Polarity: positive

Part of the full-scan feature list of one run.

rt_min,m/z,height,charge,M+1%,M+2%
17.94,149.954,4.0e1,-,-,-
17.94,300.896,2.3e1,-,-,-
17.94,263.863,1.9e1,-,-,-
17.94,180.988,1.4e1,-,-,-
17.94,423.780,1.1e1,-,-,-
17.95,112.960,4.6e1,-,-,-
17.95,139.964,4.3e1,-,-,-
17.95,138.995,1.6e1,-,-,-
17.96,405.791,2.2e1,-,-,-
17.96,206.437,1.9e1,-,-,-
17.96,185.921,1.9e1,-,-,-
17.97,144.985,3.0e1,-,-,-
17.97,455.767,3.0e1,-,-,-
17.97,152.995,2.6e1,-,-,-
17.97,232.955,1.5e1,-,-,-
17.97,148.471,1.3e1,-,-,-
17.97,540.691,8.8e0,-,-,-
17.98,144.982,3.3e1,-,-,-
17.98,350.869,3.3e1,-,-,-
17.98,223.912,2.8e1,-,-,-
17.98,500.762,1.6e1,-,-,-
17.98,510.714,9.1e0,-,-,-
17.99,210.926,4.6e1,-,-,-
17.99,576.662,2.1e1,-,-,-
17.99,249.389,1.9e1,-,-,-
17.99,127.457,1.5e1,-,-,-
17.99,507.736,1.4e1,-,-,-
17.99,122.968,9.1e0,-,-,-
17.99,163.986,9.1e0,-,-,-
18.00,309.844,2.9e1,-,-,-
18.00,270.893,1.8e1,-,-,-
18.00,490.726,1.8e1,-,-,-
18.00,125.469,1.8e1,-,-,-
18.00,415.760,1.8e1,-,-,-
18.00,183.988,1.7e1,-,-,-
18.00,206.431,1.6e1,-,-,-
18.00,332.878,1.5e1,-,-,-
18.00,145.983,1.3e1,-,-,-
18.00,456.775,1.1e1,-,-,-
18.00,124.957,1.0e1,-,-,-
18.00,208.940,9.9e0,-,-,-
18.00,311.849,9.1e0,-,-,-
18.00,491.739,8.1e0,-,-,-
18.00,293.853,3.3e1,-,-,-
18.00,386.834,3.1e1,-,-,-
18.00,261.901,1.3e1,-,-,-
18.01,414.750,4.4e1,-,-,-
18.01,408.788,2.5e1,-,-,-
18.01,453.781,1.7e1,-,-,-
18.01,194.924,1.3e1,-,-,-
18.01,109.021,1.3e1,-,-,-
18.01,322.356,1.3e1,-,-,-
18.01,562.681,1.2e1,-,-,-
18.02,305.870,4.1e1,-,-,-
18.02,457.758,1.2e1,-,-,-
18.03,236.945,2.6e1,-,-,-
18.03,173.951,1.4e1,-,-,-
18.03,113.013,8.8e0,-,-,-
18.04,223.910,2.7e1,-,-,-
18.04,146.977,1.8e1,-,-,-
18.04,486.765,1.6e1,-,-,-
18.04,136.460,1.3e1,-,-,-
18.04,203.400,8.1e0,-,-,-
18.05,143.965,2.7e1,-,-,-
18.05,174.450,1.1e1,-,-,-
18.05,539.705,1.4e1,-,-,-
18.05,131.932,1.3e1,-,-,-
18.05,387.812,9.1e0,-,-,-
18.06,133.972,2.5e1,-,-,-
18.06,318.795,1.2e1,-,-,-
18.06,144.932,1.2e1,-,-,-
18.07,303.882,2.8e1,-,-,-
18.07,185.918,2.2e1,-,-,-
18.07,415.754,2.2e1,-,-,-
18.07,134.476,1.4e1,-,-,-
18.07,402.813,1.3e1,-,-,-
18.08,293.849,4.3e1,-,-,-
18.08,131.973,2.6e1,-,-,-
18.08,304.885,2.0e1,-,-,-
18.08,191.930,1.3e1,-,-,-
18.09,112.957,3.7e1,-,-,-
18.09,408.777,2.8e1,-,-,-
18.09,363.794,2.7e1,-,-,-
18.09,117.965,1.1e1,-,-,-
18.09,249.888,9.4e0,-,-,-
18.10,169.979,3.2e1,-,-,-
18.10,144.981,2.3e1,-,-,-
18.10,195.920,1.3e1,-,-,-
18.10,249.393,1.3e1,-,-,-
18.10,126.961,1.9e1,-,-,-
18.10,111.521,1.2e1,-,-,-
18.11,259.884,3.9e1,-,-,-
18.11,223.914,2.3e1,-,-,-
18.11,124.959,9.1e0,-,-,-
18.12,386.825,2.4e1,-,-,-
18.12,276.902,2.0e1,-,-,-
18.12,455.776,1.8e1,-,-,-
18.13,414.743,4.4e1,-,-,-
18.13,318.795,2.0e1,-,-,-
18.13,144.936,1.3e1,-,-,-
